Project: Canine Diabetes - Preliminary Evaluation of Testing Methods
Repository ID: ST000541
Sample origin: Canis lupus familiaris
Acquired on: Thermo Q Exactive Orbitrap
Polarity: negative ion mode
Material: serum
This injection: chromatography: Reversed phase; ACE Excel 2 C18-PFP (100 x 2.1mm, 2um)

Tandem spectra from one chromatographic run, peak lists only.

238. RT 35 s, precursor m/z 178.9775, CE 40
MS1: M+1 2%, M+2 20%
mz|RelativeIntensity
60.9924|0.15
88.9876|0.54
90.9979|1.00
94.9928|0.07
96.9884|0.06
122.9595|0.08
134.9683|0.14
134.9884|0.94
150.9539|0.08
178.9781|0.21

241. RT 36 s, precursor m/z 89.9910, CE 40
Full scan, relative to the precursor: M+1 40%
mz|RelativeIntensity
60.9924|1.00
61.9958|0.05
89.9912|0.05

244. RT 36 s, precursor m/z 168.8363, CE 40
mz|RelativeIntensity
50.9090|0.02
58.0737|0.01
80.9319|0.02
92.0853|0.02
114.9114|0.01
119.0773|0.01
121.0841|0.01
124.9595|0.02
140.9253|0.02
168.8363|1.00

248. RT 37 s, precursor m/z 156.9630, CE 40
mz|RelativeIntensity
60.9924|0.27
84.9903|0.25
88.9878|1.00
102.9884|0.07
128.9680|0.10

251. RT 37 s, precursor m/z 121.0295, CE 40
mz|RelativeIntensity
52.3194|0.08
52.7163|0.09
55.4167|0.09
65.1393|0.09
78.0712|0.09
108.3535|0.09
121.0300|1.00

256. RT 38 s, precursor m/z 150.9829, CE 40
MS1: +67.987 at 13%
mz|RelativeIntensity
63.0026|0.60
83.0246|0.05
94.9931|0.10
106.9929|1.00

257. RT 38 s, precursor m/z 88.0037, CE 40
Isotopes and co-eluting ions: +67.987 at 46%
mz|RelativeIntensity
60.9924|1.00

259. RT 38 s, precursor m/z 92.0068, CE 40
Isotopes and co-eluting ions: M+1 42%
mz|RelativeIntensity
65.0138|1.00

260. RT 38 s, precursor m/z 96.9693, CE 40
mz|RelativeIntensity
78.9585|1.00
79.9571|0.18
92.0800|0.06
92.0864|0.14

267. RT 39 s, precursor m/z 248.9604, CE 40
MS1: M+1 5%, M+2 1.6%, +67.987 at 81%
mz|RelativeIntensity
112.9857|1.00

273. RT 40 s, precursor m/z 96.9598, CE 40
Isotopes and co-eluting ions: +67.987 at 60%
mz|RelativeIntensity
78.9585|0.01
79.9570|0.04
96.9599|1.00

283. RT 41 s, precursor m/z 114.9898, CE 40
mz|RelativeIntensity
55.1610|0.30
60.4527|0.29
60.8749|0.30
64.9934|0.31
70.8172|0.29
80.4949|0.30
92.0837|1.00
93.5664|0.35

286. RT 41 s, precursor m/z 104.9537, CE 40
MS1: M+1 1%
mz|RelativeIntensity
63.9017|0.07
72.0086|0.07
74.0243|0.48
74.9623|0.06
76.9584|1.00
92.0819|0.10
104.9540|0.28

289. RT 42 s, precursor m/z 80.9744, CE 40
mz|RelativeIntensity
79.9568|0.01
80.9166|1.00
80.9747|0.01

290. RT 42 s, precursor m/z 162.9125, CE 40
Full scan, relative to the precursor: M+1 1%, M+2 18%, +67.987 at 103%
mz|RelativeIntensity
94.9248|1.00

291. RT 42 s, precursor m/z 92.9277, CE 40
mz|RelativeIntensity
92.0824|0.01
92.9278|1.00

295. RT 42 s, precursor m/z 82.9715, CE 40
mz|RelativeIntensity
55.0182|0.97
58.0755|0.22
66.9587|1.00

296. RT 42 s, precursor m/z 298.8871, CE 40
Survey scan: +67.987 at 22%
mz|RelativeIntensity
59.0132|0.05
72.0086|0.30
74.0242|0.71
92.9278|0.17
94.9250|1.00
96.9220|0.13
102.9566|0.16
104.9540|0.16
118.0512|0.85
119.0545|0.04

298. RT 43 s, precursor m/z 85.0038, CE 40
mz|RelativeIntensity
57.9927|0.04
68.9558|0.03
85.0039|1.00

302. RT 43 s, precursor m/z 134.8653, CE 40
mz|RelativeIntensity
59.0132|0.07
72.9925|0.05
75.0083|1.00
92.0831|0.07
114.0503|0.04
134.8656|0.98

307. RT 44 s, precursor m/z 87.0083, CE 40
mz|RelativeIntensity
59.0131|0.07
72.9926|0.09
87.0084|1.00

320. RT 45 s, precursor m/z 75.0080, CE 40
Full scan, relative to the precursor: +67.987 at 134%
mz|RelativeIntensity
51.7495|0.02
72.9925|0.03
75.0084|1.00

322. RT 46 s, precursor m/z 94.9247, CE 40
mz|RelativeIntensity
79.9569|0.15
94.9248|1.00

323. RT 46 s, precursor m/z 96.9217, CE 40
mz|RelativeIntensity
60.9924|0.05
78.9584|0.64
79.9569|0.28
81.9528|0.04
96.9219|1.00

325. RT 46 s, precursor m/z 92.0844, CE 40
mz|RelativeIntensity
65.0139|1.00
72.9923|0.16
79.9387|0.14

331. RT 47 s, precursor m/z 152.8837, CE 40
mz|RelativeIntensity
74.0243|0.29
78.9186|0.07
78.9585|0.41
80.9649|0.10
92.9275|0.53
94.9248|1.00
94.9805|0.08
116.0466|0.04

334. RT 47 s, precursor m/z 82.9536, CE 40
mz|RelativeIntensity
59.0010|0.01
66.9587|0.04
82.9537|1.00

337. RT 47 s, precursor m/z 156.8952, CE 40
mz|RelativeIntensity
59.0244|0.08
71.0246|0.15
97.0042|1.00
114.0310|0.67

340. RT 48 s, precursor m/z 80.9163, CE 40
mz|RelativeIntensity
80.9164|1.00

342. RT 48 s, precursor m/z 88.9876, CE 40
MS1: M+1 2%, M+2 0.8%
mz|RelativeIntensity
60.9924|1.00
88.9876|0.63

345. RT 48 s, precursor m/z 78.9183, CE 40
mz|RelativeIntensity
63.9619|0.07
78.9185|1.00

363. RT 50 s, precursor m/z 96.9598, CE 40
mz|RelativeIntensity
78.9585|0.11
79.9569|0.04
96.9599|1.00

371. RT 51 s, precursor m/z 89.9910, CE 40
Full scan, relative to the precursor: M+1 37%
mz|RelativeIntensity
60.9924|1.00
61.9958|0.05
89.9911|0.05

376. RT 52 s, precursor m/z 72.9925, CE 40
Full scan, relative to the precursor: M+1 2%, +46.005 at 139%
mz|RelativeIntensity
72.9926|1.00

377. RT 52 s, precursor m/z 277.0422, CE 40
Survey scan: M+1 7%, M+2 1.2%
mz|RelativeIntensity
60.9924|0.24
88.9876|1.00
93.0456|0.44
94.0488|0.05
173.0027|0.18

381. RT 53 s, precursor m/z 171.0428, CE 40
mz|RelativeIntensity
57.9802|0.14
92.0849|0.53
96.9603|0.14
116.9477|0.33
126.8816|1.00
142.9464|0.16

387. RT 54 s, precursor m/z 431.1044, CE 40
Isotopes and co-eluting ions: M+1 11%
mz|RelativeIntensity
60.9926|0.23
88.9876|1.00
92.0814|0.05
92.0862|0.08
221.8585|0.05
347.9384|0.05

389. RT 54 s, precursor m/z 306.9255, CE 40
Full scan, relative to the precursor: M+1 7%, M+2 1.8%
mz|RelativeIntensity
90.9711|0.30
144.9457|1.00
216.9310|0.18

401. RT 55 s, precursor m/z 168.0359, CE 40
mz|RelativeIntensity
88.0402|1.00
92.0853|0.25
92.3234|0.23
94.7102|0.22
113.2651|0.25
121.1545|0.25
141.6224|0.26

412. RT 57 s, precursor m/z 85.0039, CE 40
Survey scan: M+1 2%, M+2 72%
mz|RelativeIntensity
57.9927|0.05
85.0039|1.00

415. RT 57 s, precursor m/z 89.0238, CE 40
mz|RelativeIntensity
60.9924|1.00

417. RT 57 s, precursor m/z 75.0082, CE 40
mz|RelativeIntensity
72.9925|0.05
75.0083|1.00

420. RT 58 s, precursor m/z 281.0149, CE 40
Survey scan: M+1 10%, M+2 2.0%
mz|RelativeIntensity
60.9924|0.20
88.9876|1.00
119.0350|0.08

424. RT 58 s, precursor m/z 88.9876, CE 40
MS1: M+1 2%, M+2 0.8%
mz|RelativeIntensity
60.9924|1.00
88.9876|0.67

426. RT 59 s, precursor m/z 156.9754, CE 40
mz|RelativeIntensity
57.9749|0.06
60.9924|0.24
72.9925|0.06
84.9903|0.25
88.9876|1.00
96.9599|0.11
97.0042|0.25
114.0311|0.14

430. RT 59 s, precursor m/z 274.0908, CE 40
mz|RelativeIntensity
51.9375|0.53
68.9950|0.52
72.9926|0.51
112.9856|1.00
176.7865|0.47
249.2316|0.57

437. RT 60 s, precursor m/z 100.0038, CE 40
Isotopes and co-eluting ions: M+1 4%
mz|RelativeIntensity
72.9925|1.00
100.0037|0.11

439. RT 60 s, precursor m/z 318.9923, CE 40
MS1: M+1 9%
mz|RelativeIntensity
72.9926|0.53
75.0083|0.34
101.9085|0.16
135.0300|0.72
153.8145|0.14
154.9964|0.18
157.0124|1.00
175.0220|0.13
288.7772|0.14
301.9745|0.17

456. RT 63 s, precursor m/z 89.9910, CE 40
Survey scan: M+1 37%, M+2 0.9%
mz|RelativeIntensity
60.9924|1.00
89.9911|0.05

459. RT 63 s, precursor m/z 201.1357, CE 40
mz|RelativeIntensity
60.9924|0.18
88.9878|0.74
110.9700|1.00
128.9805|0.07

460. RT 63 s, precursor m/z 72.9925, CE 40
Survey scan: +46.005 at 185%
mz|RelativeIntensity
72.9926|1.00

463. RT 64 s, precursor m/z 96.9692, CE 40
mz|RelativeIntensity
78.9585|1.00
79.9568|0.42

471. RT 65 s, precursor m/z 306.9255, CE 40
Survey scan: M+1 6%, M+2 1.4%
mz|RelativeIntensity
90.9710|0.30
144.9456|1.00
216.9306|0.13

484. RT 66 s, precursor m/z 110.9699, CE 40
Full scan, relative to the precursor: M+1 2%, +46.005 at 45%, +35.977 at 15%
mz|RelativeIntensity
66.0344|0.23
86.0027|0.26
89.0588|0.24
92.0827|0.42
110.9699|1.00

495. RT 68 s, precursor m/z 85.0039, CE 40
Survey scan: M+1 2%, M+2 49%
mz|RelativeIntensity
57.9927|0.06
64.9218|0.01
73.9771|0.01
85.0038|1.00

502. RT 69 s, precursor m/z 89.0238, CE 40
mz|RelativeIntensity
60.9925|1.00

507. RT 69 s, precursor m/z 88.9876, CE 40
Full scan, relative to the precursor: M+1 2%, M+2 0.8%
mz|RelativeIntensity
60.9925|1.00
88.9876|0.68

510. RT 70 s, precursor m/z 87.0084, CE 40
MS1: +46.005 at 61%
mz|RelativeIntensity
83.4336|0.03
87.0083|1.00

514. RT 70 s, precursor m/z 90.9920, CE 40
mz|RelativeIntensity
60.9925|0.76
61.9960|0.38
62.9967|1.00
72.9925|0.36
77.0125|0.09
84.9193|0.09
90.9919|0.80

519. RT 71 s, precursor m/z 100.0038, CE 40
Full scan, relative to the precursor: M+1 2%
mz|RelativeIntensity
72.9925|1.00
100.0037|0.12
